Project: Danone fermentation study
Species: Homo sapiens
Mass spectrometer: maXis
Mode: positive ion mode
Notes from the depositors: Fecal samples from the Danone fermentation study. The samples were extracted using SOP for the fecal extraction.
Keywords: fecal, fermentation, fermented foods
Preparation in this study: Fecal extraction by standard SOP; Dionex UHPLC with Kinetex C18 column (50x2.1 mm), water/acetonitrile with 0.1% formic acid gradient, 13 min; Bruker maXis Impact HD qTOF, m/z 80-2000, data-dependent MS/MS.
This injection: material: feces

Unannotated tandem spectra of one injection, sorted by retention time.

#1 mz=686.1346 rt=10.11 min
[686.1282,10000]
[81.0303,1846]
[667.4537,1745]
[215.1481,1290]
[325.2170,1024]
[175.1344,986]
[684.4820,885]
[668.4656,809]
[403.2428,746]
[668.1139,733]

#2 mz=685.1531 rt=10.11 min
[685.1431,10000]
[117.0886,9943]
[614.5204,4649]
[175.1336,4476]
[215.1419,4417]
[186.1275,4126]
[345.2387,4009]
[683.4377,3953]
[682.6534,3777]
[387.2445,3488]

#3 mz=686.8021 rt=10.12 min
[686.8032,10000]
[117.0915,981]
[685.1508,895]
[667.8023,725]
[668.1264,712]
[684.4655,600]
[684.8184,582]
[99.0806,578]
[157.1184,573]
[215.1405,564]

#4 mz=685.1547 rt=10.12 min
[117.0886,10000]
[175.1339,7100]
[244.1647,6036]
[621.4091,5446]
[679.4694,5386]
[186.1246,5209]
[683.4380,5030]
[366.1367,4675]
[305.8659,4261]
[267.1804,3787]

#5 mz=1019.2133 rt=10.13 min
[1019.2110,10000]
[1017.6863,4698]
[1016.7390,1263]
[1016.2227,1037]
[1017.2396,800]
[989.6877,721]
[1015.7545,711]
[1015.2339,583]
[87.0442,553]
[389.2640,523]

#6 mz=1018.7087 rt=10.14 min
[1018.7054,10000]
[1016.7194,2200]
[1015.7263,1617]
[1015.2280,1572]
[1016.2330,1172]
[1016.6624,559]
[990.6831,537]
[1015.3369,453]
[561.3604,446]
[989.6856,408]

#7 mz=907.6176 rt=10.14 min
[907.6194,10000]
[905.6285,2876]
[903.6246,1801]
[87.0422,1526]
[884.6190,1311]
[805.5264,1037]
[904.6199,959]
[649.4976,920]
[641.4324,881]
[99.0800,842]

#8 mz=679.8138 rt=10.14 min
[365.1352,10000]
[337.1048,4160]
[677.4130,2625]
[677.1132,2566]
[677.4504,2467]
[366.1402,2104]
[676.7956,1974]
[338.1088,1296]
[215.1505,770]
[117.0889,673]

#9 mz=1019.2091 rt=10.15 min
[1019.2097,10000]
[1017.6904,4611]
[1017.2363,1507]
[1016.7280,1496]
[1015.7012,1471]
[1016.2220,1421]
[1015.2103,748]
[737.4941,611]
[1015.2626,542]
[990.6744,492]

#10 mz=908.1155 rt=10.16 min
[908.1188,10000]
[905.6427,3577]
[905.1415,3491]
[906.1406,2131]
[885.1165,1703]
[884.6116,1388]
[157.1223,1259]
[904.6235,1159]
[903.6464,887]
[864.5547,844]

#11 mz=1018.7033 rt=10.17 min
[1018.7048,10000]
[1016.2238,2394]
[1016.7280,2028]
[1015.2045,1387]
[1015.7107,1156]
[87.0428,420]
[563.3856,374]
[621.4188,350]
[81.0312,259]
[1016.9599,259]

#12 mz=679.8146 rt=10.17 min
[365.1355,10000]
[677.4106,4045]
[337.1039,3379]
[366.1418,2401]
[677.1204,2349]
[676.7955,2140]
[338.1131,1226]
[117.0913,959]
[87.0427,750]
[387.2373,711]

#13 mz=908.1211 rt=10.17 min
[908.1156,10000]
[905.1406,2656]
[905.6351,1968]
[904.6070,1199]
[863.5624,829]
[906.1554,829]
[885.1338,729]
[905.7189,719]
[884.6212,689]
[226.9558,679]

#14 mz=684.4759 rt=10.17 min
[87.0448,10000]
[467.3113,9170]
[679.4544,8208]
[684.4776,8208]
[117.0892,7949]
[366.1410,7949]
[81.0319,7861]
[273.1907,7378]
[679.8145,7207]
[438.2862,6899]

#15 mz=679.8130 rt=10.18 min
[365.1363,10000]
[337.1027,5698]
[677.4052,2163]
[677.1198,2146]
[676.7896,1920]
[366.1409,1696]
[677.4505,1689]
[117.0902,1398]
[338.1084,1266]
[87.0436,952]

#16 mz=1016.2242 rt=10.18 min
[1016.2340,10000]
[87.0428,7247]
[795.5435,3423]
[995.1655,2914]
[995.6880,2540]
[737.5071,2433]
[1012.7134,2352]
[994.6559,2059]
[117.0912,2031]
[447.2951,2005]

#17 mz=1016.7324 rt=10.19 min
[1016.7307,10000]
[1015.2029,6909]
[853.5861,1283]
[995.1818,1155]
[911.6363,1116]
[1013.2283,1086]
[1012.7211,1017]
[87.0441,997]
[1013.7306,898]
[994.6660,869]

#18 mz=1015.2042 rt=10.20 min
[87.0447,10000]
[1015.2040,9541]
[994.6684,4019]
[621.4226,3757]
[969.6816,3562]
[911.6223,3530]
[995.1751,3464]
[853.5856,3071]
[291.2187,3005]
[81.0297,2908]

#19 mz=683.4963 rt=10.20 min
[365.1342,10000]
[366.1383,9360]
[117.0906,6313]
[505.3335,6094]
[409.2669,5029]
[338.1069,4690]
[679.4538,4429]
[680.4644,4409]
[447.2938,4128]
[337.1018,4067]

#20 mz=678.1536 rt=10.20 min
[365.1353,10000]
[337.1045,4485]
[366.1365,1437]
[81.0312,916]
[338.1127,873]
[267.1737,798]
[157.1212,718]
[621.4229,681]
[87.0444,670]
[380.2567,643]

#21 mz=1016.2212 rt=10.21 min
[1016.2253,10000]
[87.0443,1981]
[995.1708,1846]
[795.5387,1346]
[117.0908,1289]
[1014.2521,1115]
[81.0306,1106]
[99.0782,1019]
[563.3782,961]
[447.2953,952]

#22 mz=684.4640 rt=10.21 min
[679.4673,10000]
[186.1245,6230]
[87.0439,6108]
[621.4150,5630]
[505.3363,5610]
[447.2944,5591]
[563.3801,5571]
[496.3322,5381]
[267.1770,5322]
[389.2488,5220]

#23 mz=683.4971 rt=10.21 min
[679.4604,10000]
[87.0434,7324]
[365.1346,6733]
[366.1379,5996]
[337.1057,5791]
[563.3766,5718]
[175.1343,4963]
[447.2963,4854]
[99.0804,4429]
[680.4600,4392]

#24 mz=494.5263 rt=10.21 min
[494.5297,10000]
[90.9779,724]
[158.9640,586]
[256.2656,540]
[271.2810,517]
[357.4291,402]
[313.3318,379]
[411.9492,379]
[423.2753,345]
[242.2555,333]

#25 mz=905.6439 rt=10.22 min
[901.6050,10000]
[902.6094,6821]
[905.6397,5503]
[902.1049,4709]
[903.1138,4312]
[903.6106,3333]
[884.6010,2018]
[903.6692,1865]
[885.1236,1743]
[637.4784,1560]

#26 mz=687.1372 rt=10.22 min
[687.1368,10000]
[685.4373,1486]
[685.1451,667]
[684.8049,342]
[117.0910,338]
[447.2961,296]
[679.4639,293]
[305.8718,287]
[81.0308,278]
[99.0789,277]

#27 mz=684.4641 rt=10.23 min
[117.0898,10000]
[679.4608,9678]
[87.0433,8271]
[563.3757,7578]
[409.2663,7529]
[447.2902,6816]
[247.8297,6792]
[438.2926,6396]
[175.1324,6323]
[99.0787,6294]

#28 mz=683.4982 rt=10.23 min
[117.0910,10000]
[679.4678,8184]
[267.1761,8140]
[247.8311,7842]
[505.3334,7588]
[447.2931,7480]
[389.2501,7349]
[186.1257,6924]
[438.2908,6836]
[81.0300,6411]

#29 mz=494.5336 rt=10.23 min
[494.5328,10000]
[270.2851,955]
[158.9622,703]
[242.2512,595]
[492.7020,577]
[337.1118,541]
[123.0555,505]
[90.9711,487]
[271.0709,487]
[362.9121,487]

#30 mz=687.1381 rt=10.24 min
[687.1390,10000]
[685.4373,7031]
[685.1448,379]
[117.0922,307]
[215.1463,299]
[684.8059,296]
[679.4658,293]
[621.4199,263]
[563.3741,231]
[684.4692,223]

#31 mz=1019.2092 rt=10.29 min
[1019.2076,10000]
[1017.6840,2508]
[1016.2276,1237]
[1016.7344,1101]
[1017.2394,562]
[1015.6996,498]
[1015.1993,453]
[853.5867,301]
[505.3364,266]
[737.5067,233]

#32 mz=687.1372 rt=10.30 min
[687.1385,10000]
[685.4358,8555]
[685.1503,423]
[117.0916,304]
[679.4628,295]
[99.0803,256]
[621.4191,241]
[175.1331,225]
[215.1447,222]
[267.1759,212]

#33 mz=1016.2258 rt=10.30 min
[1016.2280,10000]
[621.4216,2451]
[563.3731,2234]
[795.5437,2213]
[87.0446,2115]
[679.4628,1703]
[853.5898,1530]
[175.1322,1486]
[995.6816,1443]
[737.5002,1356]

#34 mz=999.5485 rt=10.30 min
[337.1052,10000]
[338.1084,2073]
[685.4371,1580]
[686.4387,591]
[996.6904,262]
[995.6750,260]
[687.4473,215]

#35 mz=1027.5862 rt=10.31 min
[365.1352,10000]
[685.4339,1511]
[366.1412,1133]
[1025.6594,692]
[686.4364,570]
[243.0946,421]
[367.1384,392]
[760.0375,264]
[991.8805,264]
[895.1299,242]

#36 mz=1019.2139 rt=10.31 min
[1019.2131,10000]
[1017.6906,1558]
[1016.7333,1459]
[1016.2260,1066]
[1017.2305,881]
[1015.7102,366]
[737.5037,315]
[679.4617,280]
[1015.2045,264]
[911.6232,181]

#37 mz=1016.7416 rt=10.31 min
[1016.7376,10000]
[737.5076,3149]
[1015.2094,2847]
[679.4666,2191]
[621.4252,2078]
[87.0439,2040]
[563.3752,2015]
[994.6691,1876]
[389.2509,1852]
[911.6131,1814]

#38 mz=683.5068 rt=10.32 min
[447.2934,10000]
[563.3762,9688]
[679.4656,8945]
[366.1420,7578]
[438.2884,7578]
[663.4542,7266]
[99.0801,7227]
[267.1783,6968]
[621.4125,6489]
[117.0927,5674]

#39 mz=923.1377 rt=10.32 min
[923.1424,10000]
[920.6606,2823]
[919.3003,2770]
[685.4359,2295]
[261.1077,2190]
[920.1511,2058]
[686.4446,1953]
[157.1203,1794]
[918.9647,1662]
[843.5718,1557]

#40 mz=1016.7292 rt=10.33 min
[1016.7328,10000]
[1015.2056,2355]
[737.4982,1612]
[679.4664,1304]
[1014.7637,1207]
[621.4258,1168]
[87.0451,1091]
[1013.7549,1020]
[969.6680,968]
[389.2516,948]

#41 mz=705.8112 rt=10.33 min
[365.1377,10000]
[705.8130,4578]
[686.8044,3972]
[687.1460,2461]
[687.4669,2085]
[366.1406,1418]
[686.7519,928]
[703.8245,792]
[117.0896,730]
[233.1754,688]

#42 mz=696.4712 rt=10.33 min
[696.4716,10000]
[694.8134,3789]
[693.4705,3378]
[226.9533,3241]
[90.9765,3104]
[693.7898,2602]
[448.2881,2465]
[389.2719,2419]
[341.2132,2282]
[273.1876,2191]

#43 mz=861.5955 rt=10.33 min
[861.6014,10000]
[859.6127,2578]
[859.9395,2022]
[857.6735,2007]
[803.2173,1481]
[175.1323,1343]
[233.1702,1235]
[858.6284,1235]
[525.3513,1219]
[859.2792,1142]

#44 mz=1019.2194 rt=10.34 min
[1019.2105,10000]
[1016.7336,1506]
[1016.2375,1188]
[1017.6902,1008]
[1017.2333,854]
[853.5827,330]
[1015.7099,317]
[621.4266,235]
[679.4587,201]
[795.5488,198]

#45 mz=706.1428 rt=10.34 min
[706.1463,10000]
[365.1368,9146]
[687.1397,6104]
[686.8015,3589]
[687.4636,2529]
[366.1390,2375]
[687.8043,2338]
[704.4783,2184]
[703.5651,881]
[117.0944,869]

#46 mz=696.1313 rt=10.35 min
[696.1326,10000]
[692.4656,6080]
[694.4689,4069]
[693.4570,3768]
[693.5646,3166]
[117.0946,2914]
[387.2478,2713]
[233.1773,2663]
[226.9492,2613]
[612.8900,2613]

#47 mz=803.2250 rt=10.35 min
[803.2184,10000]
[801.5668,3030]
[801.2223,2064]
[800.5510,2031]
[800.8850,878]
[380.2516,768]
[801.6165,768]
[101.0690,735]
[87.0423,703]
[344.8971,659]

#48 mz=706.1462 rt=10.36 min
[706.1472,10000]
[365.1358,5830]
[686.8069,2380]
[366.1411,2124]
[704.4928,1733]
[687.4761,1556]
[687.1381,1172]
[703.5710,812]
[703.8127,781]
[81.0333,757]

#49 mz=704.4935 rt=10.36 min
[365.1368,10000]
[366.1403,2620]
[686.8064,2418]
[687.1442,1442]
[702.5358,952]
[87.0441,940]
[702.1236,915]
[117.0892,815]
[621.4309,739]
[186.1205,689]

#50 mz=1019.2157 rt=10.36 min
[1019.2109,10000]
[1017.6871,1068]
[1016.7274,935]
[1016.2261,920]
[1017.2369,750]
[679.4561,333]
[853.5919,280]
[737.5039,263]
[389.2498,211]
[795.5333,199]

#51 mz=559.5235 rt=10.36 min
[559.5208,10000]
[557.3879,1205]
[90.9760,834]
[515.3132,680]
[396.0213,587]
[383.6867,526]
[542.8490,526]
[433.0401,495]
[555.1617,495]
[365.1239,479]

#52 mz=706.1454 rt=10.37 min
[706.1473,10000]
[365.1367,6275]
[687.1407,3480]
[704.4873,3209]
[686.8064,2432]
[687.4802,1695]
[704.1605,1504]
[366.1393,1372]
[87.0434,992]
[703.8196,824]

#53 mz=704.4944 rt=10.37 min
[365.1356,10000]
[686.8024,3660]
[87.0435,2983]
[687.1345,2332]
[702.4657,2261]
[365.0906,1818]
[244.1662,1702]
[233.1802,1469]
[335.2193,1469]
[702.3882,1469]

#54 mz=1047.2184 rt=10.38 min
[1047.2051,10000]
[1044.7198,3095]
[1045.2336,2672]
[1044.2098,1564]
[1019.1981,914]
[1018.1714,861]
[383.2792,756]
[1024.7131,703]
[961.1472,668]
[686.8223,615]

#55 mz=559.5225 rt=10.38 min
[559.5209,10000]
[515.3268,757]
[557.4568,704]
[457.2686,671]
[337.1080,608]
[510.4037,597]
[158.9692,544]
[469.3131,437]
[87.0437,341]
[515.4720,288]

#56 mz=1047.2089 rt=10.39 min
[1047.2090,10000]
[1044.2412,1774]
[1018.7043,1533]
[1044.7192,1323]
[1045.2207,1223]
[117.0925,942]
[87.0424,892]
[1023.7179,792]
[359.2002,551]
[308.9529,511]

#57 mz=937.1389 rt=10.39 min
[937.1406,10000]
[933.6560,2927]
[934.6689,1730]
[451.2452,1233]
[934.1727,1165]
[935.1642,1044]
[934.7254,942]
[922.9671,822]
[598.2719,788]
[337.1153,770]

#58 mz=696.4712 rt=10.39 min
[696.4659,10000]
[87.0421,3342]
[693.1276,2593]
[693.5673,2218]
[387.2404,2075]
[186.1257,2046]
[694.4863,1931]
[117.0905,1873]
[693.5317,1873]
[693.4509,1757]

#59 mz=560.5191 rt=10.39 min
[560.5181,10000]
[515.3066,1243]
[513.2351,816]
[512.9943,796]
[444.0956,641]
[89.0565,544]
[218.9185,544]
[235.1644,544]
[558.8926,544]
[169.9796,524]

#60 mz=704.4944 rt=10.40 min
[365.1362,10000]
[87.0429,2539]
[366.1387,1393]
[117.0906,1276]
[702.1545,1185]
[417.2487,1120]
[525.3541,1107]
[389.2509,1094]
[621.4076,1068]
[701.2778,1003]

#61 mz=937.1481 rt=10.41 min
[937.1401,10000]
[934.1635,2163]
[934.6682,2163]
[337.1098,1379]
[933.6496,1379]
[157.1239,1348]
[932.6436,1254]
[935.1417,1097]
[914.1389,1034]
[915.1271,972]

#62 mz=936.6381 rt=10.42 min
[936.6372,10000]
[934.6685,4575]
[934.1592,3472]
[914.1286,2367]
[932.6344,1558]
[932.6868,1460]
[913.6084,1164]
[932.1235,1065]
[933.6649,1046]
[915.1418,966]

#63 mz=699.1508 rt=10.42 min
[696.4696,10000]
[696.1306,6182]
[696.8030,5552]
[697.1350,3450]
[438.2924,1974]
[87.0438,1937]
[697.4761,1735]
[175.1324,1587]
[233.1767,1512]
[437.2826,1439]

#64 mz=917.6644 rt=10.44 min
[917.6634,10000]
[860.9382,1844]
[861.6165,1642]
[900.6719,1608]
[681.4445,1489]
[425.2310,1185]
[559.5072,914]
[629.3993,863]
[914.9348,795]
[313.2185,778]

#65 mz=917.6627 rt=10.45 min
[917.6682,10000]
[899.6561,1713]
[749.5162,1403]
[681.4518,1345]
[425.2363,920]
[860.9143,873]
[901.6732,862]
[900.6447,770]
[573.3578,747]
[613.3961,747]

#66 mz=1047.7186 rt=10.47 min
[1047.7202,10000]
[1045.2358,1556]
[1044.7244,1372]
[87.0446,1295]
[1044.2279,1251]
[1045.7534,878]
[1023.7059,584]
[1024.1996,526]
[1024.6995,381]
[115.0748,348]

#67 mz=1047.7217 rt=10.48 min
[1047.7206,10000]
[1045.2377,1057]
[1044.2302,996]
[1044.7352,960]
[1045.7560,779]
[87.0438,754]
[1024.2089,242]
[99.0776,208]
[447.2904,184]
[911.6378,184]

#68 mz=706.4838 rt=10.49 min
[706.4854,10000]
[704.4958,913]
[704.8289,820]
[365.1366,696]
[704.1491,569]
[325.2206,406]
[117.0892,322]
[703.8137,307]
[87.0435,297]
[305.8719,293]

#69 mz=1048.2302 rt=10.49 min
[1048.2269,10000]
[1046.7040,4702]
[1045.2446,1237]
[1044.7294,1232]
[1045.7502,1144]
[1046.2539,776]
[1024.2085,735]
[1044.2260,689]
[1046.6089,565]
[87.0439,303]

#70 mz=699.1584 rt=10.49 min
[696.4756,10000]
[87.0434,9265]
[267.1791,8227]
[496.3320,7146]
[696.8018,6369]
[696.1304,6102]
[81.0287,5947]
[505.3365,5792]
[679.4664,5677]
[389.2579,5562]

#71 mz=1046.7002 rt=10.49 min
[1046.7053,10000]
[1044.7274,2314]
[1044.2262,1515]
[1023.6928,836]
[1024.2101,732]
[87.0428,664]
[1043.7771,519]
[505.3307,493]
[1024.7212,425]
[679.4650,410]

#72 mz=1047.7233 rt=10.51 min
[1047.7244,10000]
[1045.2404,1136]
[1045.7489,1049]
[1044.7178,974]
[1044.2239,966]
[87.0429,529]
[1024.2008,411]
[117.0909,332]
[853.5839,330]
[795.5511,246]

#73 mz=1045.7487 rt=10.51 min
[1045.7493,10000]
[1044.2181,6679]
[87.0447,3339]
[795.5366,2755]
[1023.6954,2452]
[505.3319,1908]
[853.5831,1779]
[115.0732,1562]
[1044.0912,1562]
[1043.3259,1497]

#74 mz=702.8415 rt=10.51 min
[679.4603,10000]
[117.0904,9971]
[447.2917,9175]
[365.1378,8296]
[186.1231,8208]
[505.3356,7871]
[87.0425,7271]
[389.2495,5825]
[621.4146,5767]
[699.4645,5767]

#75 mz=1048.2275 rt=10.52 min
[1048.2322,10000]
[1046.7109,2974]
[1045.2428,2012]
[1045.7440,1346]
[1046.2572,1133]
[1044.7313,1032]
[1044.2245,770]
[117.0918,207]
[621.4261,200]
[563.3718,198]

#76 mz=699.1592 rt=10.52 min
[447.2946,10000]
[87.0436,9395]
[409.2661,7107]
[621.4082,6945]
[117.0915,6784]
[233.1726,6622]
[467.3045,6427]
[496.3361,6104]
[438.2876,6023]
[115.0749,5902]

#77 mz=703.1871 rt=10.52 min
[365.1369,10000]
[389.2531,8945]
[87.0438,6528]
[467.3116,6401]
[679.4697,5581]
[175.1334,5391]
[505.3342,4800]
[563.3694,4736]
[325.2221,4653]
[371.2474,4590]

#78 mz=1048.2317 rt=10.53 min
[1048.2313,10000]
[1046.7096,2864]
[1045.7512,2122]
[1045.2504,1447]
[1046.2584,973]
[1044.7281,753]
[1044.2363,426]
[87.0452,280]
[737.4986,261]
[1024.2091,249]

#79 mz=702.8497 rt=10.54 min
[563.3807,10000]
[679.4632,9604]
[467.3124,9014]
[117.0916,8687]
[505.3344,8423]
[325.2209,7393]
[525.8530,6997]
[409.2646,6841]
[81.0321,6733]
[621.4203,6489]

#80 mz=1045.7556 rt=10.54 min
[1045.7496,10000]
[87.0449,3643]
[853.5855,2504]
[1044.2228,2504]
[1043.2747,2070]
[737.5056,1990]
[621.4166,1862]
[1023.7047,1813]
[911.6136,1653]
[563.3766,1589]

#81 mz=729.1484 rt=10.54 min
[685.4380,10000]
[727.4713,9702]
[706.1543,8936]
[706.4874,8467]
[686.4359,7192]
[706.8199,6978]
[707.1557,3213]
[725.4908,3127]
[725.8252,2915]
[707.4919,2595]

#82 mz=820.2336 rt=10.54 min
[820.2415,10000]
[817.5507,7482]
[816.0557,5465]
[818.5654,5296]
[809.1033,4370]
[806.5550,4287]
[651.5339,4117]
[175.1295,4035]
[481.3275,3783]
[803.2090,3698]

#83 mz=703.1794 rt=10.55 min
[267.1788,10000]
[365.1371,9819]
[305.8690,9229]
[117.0909,8618]
[99.0806,8384]
[447.2964,8096]
[496.3283,7021]
[157.1206,6968]
[175.1334,6968]
[247.8280,6680]

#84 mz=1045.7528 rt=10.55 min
[1045.7637,10000]
[737.5021,5244]
[621.4151,4889]
[1044.2281,4626]
[447.2949,3761]
[87.0432,3120]
[795.5538,2921]
[911.6293,2389]
[157.1057,2368]
[1024.2043,2191]

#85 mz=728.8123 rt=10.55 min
[685.4359,10000]
[706.1499,8862]
[706.4807,6489]
[706.8292,4666]
[707.1548,4114]
[725.4932,3513]
[725.1522,3252]
[686.4415,3235]
[725.8242,2017]
[724.8237,1935]

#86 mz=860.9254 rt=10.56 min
[860.9293,10000]
[859.2866,3806]
[563.3713,1569]
[857.6590,1446]
[496.3269,1201]
[858.9300,1050]
[215.1407,1009]
[858.7690,941]
[858.5810,900]
[371.2344,873]

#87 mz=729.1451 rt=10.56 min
[706.1489,10000]
[685.4355,9014]
[706.4863,8086]
[706.8152,6704]
[727.4760,5586]
[686.4379,4495]
[725.4877,3394]
[725.8336,2773]
[707.1541,2637]
[725.1625,1449]

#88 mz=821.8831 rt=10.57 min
[821.8850,10000]
[820.2322,2937]
[819.8963,2778]
[818.9138,891]
[818.5813,870]
[803.2087,848]
[819.6433,795]
[819.2445,764]
[365.1349,689]
[818.7400,615]

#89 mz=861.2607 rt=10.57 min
[861.2630,10000]
[859.6146,2681]
[859.2717,1603]
[853.5705,1058]
[467.3003,998]
[737.4930,998]
[175.1327,927]
[803.8929,887]
[858.6897,867]
[496.3320,837]

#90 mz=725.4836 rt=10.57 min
[706.4867,10000]
[685.4390,9209]
[706.1479,8174]
[725.4886,6533]
[686.4358,6104]
[706.8185,3936]
[707.1472,2788]
[685.3530,1562]
[707.4922,1526]
[723.6074,1337]

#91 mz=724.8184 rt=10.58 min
[685.4337,10000]
[706.1505,9985]
[706.4860,7568]
[724.8212,5829]
[686.4355,4530]
[706.8134,3400]
[721.5069,3219]
[723.1696,2364]
[87.0436,1806]
[707.1480,1609]

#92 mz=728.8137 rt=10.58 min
[706.1530,10000]
[706.4861,9512]
[685.4340,8525]
[706.8178,7876]
[686.4442,4529]
[707.1544,4292]
[725.1640,4131]
[725.8290,3909]
[725.4966,3730]
[726.1675,2139]

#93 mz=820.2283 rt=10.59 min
[87.0438,10000]
[820.2279,8878]
[203.1265,6093]
[816.5352,5698]
[816.0697,5565]
[818.5768,5565]
[818.0797,5366]
[706.4932,5299]
[818.2505,4505]
[287.1800,4439]

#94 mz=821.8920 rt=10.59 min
[821.8876,10000]
[820.2342,3604]
[819.9035,3413]
[87.0433,1501]
[818.5875,1131]
[818.9296,846]
[819.0777,798]
[81.0294,599]
[684.4641,599]
[819.5924,599]

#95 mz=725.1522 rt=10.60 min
[685.4378,10000]
[706.4850,7705]
[706.1501,7319]
[725.1569,6870]
[686.4378,4060]
[87.0447,3345]
[706.8168,2996]
[723.4965,2778]
[723.1619,1548]
[722.5045,1481]

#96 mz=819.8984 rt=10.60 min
[819.8978,10000]
[87.0435,9683]
[816.0562,9634]
[817.6567,7842]
[816.5703,5264]
[816.8795,4631]
[706.1611,4421]
[175.1375,3843]
[818.2520,3738]
[815.5653,3369]

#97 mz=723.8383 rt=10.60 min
[685.4401,10000]
[686.4414,3467]
[706.1506,3030]
[706.4831,2773]
[87.0444,2190]
[706.8218,2117]
[721.4766,1423]
[721.5901,1387]
[215.1424,1113]
[101.0725,1022]

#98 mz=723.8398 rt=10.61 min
[685.4366,10000]
[706.1544,5093]
[686.4421,2942]
[721.5132,2151]
[87.0400,1691]
[719.9899,1672]
[723.8325,1378]
[187.0417,1360]
[707.1462,1232]
[247.1608,956]

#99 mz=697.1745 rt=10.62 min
[331.2089,10000]
[447.2960,8555]
[175.1361,8340]
[215.1445,7700]
[467.3121,7539]
[409.7719,7168]
[505.3400,6792]
[554.3719,6685]
[438.2973,6045]
[247.8285,5991]

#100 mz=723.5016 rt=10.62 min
[685.4405,10000]
[723.4969,5239]
[721.5236,3726]
[706.1539,2849]
[686.4336,2251]
[87.0437,2131]
[81.0303,1873]
[315.2039,1832]
[337.1098,1772]
[200.1225,1733]

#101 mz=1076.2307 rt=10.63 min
[1076.2311,10000]
[1073.2466,2576]
[1048.2393,1753]
[1073.7554,1682]
[1047.7351,1521]
[1074.2550,912]
[1049.2498,859]
[1052.7236,787]
[1048.7505,698]
[685.4310,608]

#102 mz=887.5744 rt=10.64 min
[887.5679,10000]
[591.2598,5889]
[609.2737,3467]
[610.2799,2191]
[861.2628,1813]
[503.2484,1554]
[592.2650,1523]
[559.2507,1274]
[531.2496,1205]
[885.6609,1185]

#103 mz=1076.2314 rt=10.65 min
[1076.2288,10000]
[1073.7499,2275]
[1074.2590,2198]
[1073.2427,1451]
[1048.2324,662]
[87.0425,535]
[1052.7157,535]
[1073.1833,475]
[1053.2521,458]
[1032.1949,441]

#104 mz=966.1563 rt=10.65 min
[966.1589,10000]
[963.6974,2903]
[963.1816,2681]
[961.6714,1910]
[921.6028,1315]
[87.0429,1290]
[944.1577,1290]
[943.1717,1067]
[921.5460,894]
[962.1672,894]

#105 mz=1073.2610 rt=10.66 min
[1073.2489,10000]
[1071.2831,6450]
[87.0442,4597]
[1053.2220,4275]
[186.1228,3953]
[387.2497,3792]
[1070.7285,3628]
[417.2617,3547]
[81.0302,2903]
[337.0977,2903]

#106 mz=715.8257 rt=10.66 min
[715.8342,10000]
[712.1395,5807]
[117.0921,4552]
[714.1420,3472]
[375.0130,3354]
[159.1338,3293]
[713.5573,3055]
[712.4811,2994]
[186.1391,2875]
[613.4391,2815]

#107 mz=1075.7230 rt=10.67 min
[1075.7247,10000]
[1073.7526,1752]
[1073.2449,1199]
[87.0444,837]
[1048.2294,690]
[1053.7333,682]
[1053.2150,630]
[1052.7140,587]
[1072.3033,414]
[921.5983,337]

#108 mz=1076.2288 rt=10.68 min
[1076.2295,10000]
[1073.7559,2347]
[1074.2644,2174]
[1073.2501,1553]
[1053.2242,940]
[87.0419,639]
[1048.7433,518]
[1074.6753,483]
[1054.2228,457]
[1053.7087,449]

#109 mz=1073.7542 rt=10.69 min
[1073.7643,10000]
[87.0445,9751]
[1052.7203,4907]
[1053.2009,4534]
[1069.4324,2981]
[418.2538,2610]
[203.1326,2484]
[229.1292,2484]
[185.1094,2422]
[1053.7012,2361]

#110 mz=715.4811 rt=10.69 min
[715.4850,10000]
[713.4782,2610]
[645.5450,1539]
[712.4603,1539]
[712.9713,1483]
[334.8989,1319]
[646.5621,1291]
[710.8486,1264]
[712.6423,1236]
[591.3604,1209]

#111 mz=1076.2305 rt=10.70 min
[1076.2336,10000]
[1073.7561,2581]
[1073.2507,1855]
[1074.2598,1752]
[1047.7434,534]
[1053.7295,498]
[1053.2443,472]
[175.1352,435]
[1048.2394,373]
[117.0896,363]

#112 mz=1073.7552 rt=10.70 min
[87.0446,10000]
[1073.7517,5515]
[1069.7045,3153]
[1053.1804,3104]
[611.4025,2217]
[1052.6263,2019]
[881.6044,1970]
[356.2230,1774]
[949.6761,1774]
[531.3363,1724]

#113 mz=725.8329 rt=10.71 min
[725.8312,10000]
[723.4995,2312]
[685.4382,2005]
[723.8377,1858]
[723.1643,1752]
[724.1730,1590]
[706.4949,1288]
[706.1528,1174]
[87.0447,945]
[686.4339,828]

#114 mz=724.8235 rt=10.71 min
[724.8214,10000]
[723.1683,2489]
[685.4406,2120]
[87.0441,1108]
[686.4400,933]
[706.1514,745]
[229.1425,716]
[81.0327,702]
[706.4963,688]
[117.0902,669]

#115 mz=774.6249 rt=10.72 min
[706.6359,10000]
[707.6361,4736]
[774.6179,1616]
[771.5062,1598]
[708.6342,1542]
[728.6123,1504]
[771.0079,1165]
[762.8641,1147]
[664.4380,977]
[725.4968,940]

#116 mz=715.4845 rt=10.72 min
[715.4843,10000]
[713.3522,2278]
[316.2071,2203]
[229.1465,2153]
[711.8102,2030]
[99.0804,1807]
[712.4957,1559]
[712.1426,1486]
[117.0899,1312]
[713.6550,1287]

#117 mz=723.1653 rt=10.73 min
[685.4390,10000]
[87.0431,9771]
[723.1743,8495]
[273.1833,3299]
[721.5057,2814]
[467.3177,2763]
[505.3426,2712]
[686.4380,2533]
[679.4503,2456]
[117.0933,2328]

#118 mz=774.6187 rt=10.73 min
[706.6317,10000]
[707.6355,4009]
[771.0169,1294]
[771.4934,1182]
[708.6356,1071]
[729.6168,975]
[772.5859,831]
[175.1306,782]
[771.8438,767]
[194.1159,687]
